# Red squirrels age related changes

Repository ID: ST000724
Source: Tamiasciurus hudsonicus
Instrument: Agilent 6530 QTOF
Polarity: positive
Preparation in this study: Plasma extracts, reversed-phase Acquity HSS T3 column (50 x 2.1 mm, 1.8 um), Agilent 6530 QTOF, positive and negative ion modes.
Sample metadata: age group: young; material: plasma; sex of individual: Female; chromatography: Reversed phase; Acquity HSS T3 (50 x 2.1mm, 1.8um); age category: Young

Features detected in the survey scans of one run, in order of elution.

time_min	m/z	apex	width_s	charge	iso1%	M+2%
24.85	422.255	3.5e3	5	2	53	-
24.85	814.563	3.2e3	10	-	-	-
24.85	827.556	1.9e3	5	-	-	-
24.86	795.059	5.1e3	7	-	-	-
24.86	802.547	2.1e3	4	-	-	-
24.86	800.046	1.9e3	7	-	-	-
24.87	750.543	6.5e3	5	1	48	22
24.87	800.554	4.7e3	3	2	92	-
24.87	840.579	2.8e3	3	1	67	40
24.87	775.573	2.1e3	4	-	-	-
24.89	766.572	7.2e3	7	1	52	-
24.89	421.266	5.8e3	6	-	-	-
24.90	391.777	3.0e3	6	2	67	-
24.90	788.045	2.7e3	5	-	-	-
24.90	782.051	2.3e3	6	-	-	-
24.90	399.945	2.1e3	7	-	-	-
24.90	652.918	2.0e3	4	-	-	-
24.90	791.048	1.6e3	4	-	-	-
24.91	407.756	5.0e3	6	2	51	-
24.91	781.059	5.0e3	5	-	-	-
24.91	771.569	4.8e3	5	2	90	-
24.91	802.050	2.6e3	8	-	-	-
24.91	401.765	2.0e3	7	-	-	-
24.92	718.539	3.7e3	4	1	45	-
24.92	758.577	6.1e3	8	-	-	-
24.92	862.518	3.5e3	5	-	-	-
24.92	814.052	3.1e3	6	1	50	-
24.92	777.625	2.1e3	3	-	-	-
24.93	591.263	7.3e3	7	1	43	12
24.93	844.552	4.7e3	6	1	54	-
24.93	808.072	3.2e3	5	-	-	-
24.93	901.515	3.0e3	5	1	70	33
24.93	776.561	2.1e3	9	-	-	-
24.93	98.962	1.9e3	13	-	-	-
24.94	802.571	7.0e3	4	-	-	-
24.94	726.544	3.5e3	8	1	49	-
24.94	850.555	3.4e3	10	1	61	-
24.94	800.586	3.1e3	4	-	-	-
24.94	864.518	2.4e3	8	-	-	-
24.94	214.987	2.1e3	13	-	-	-
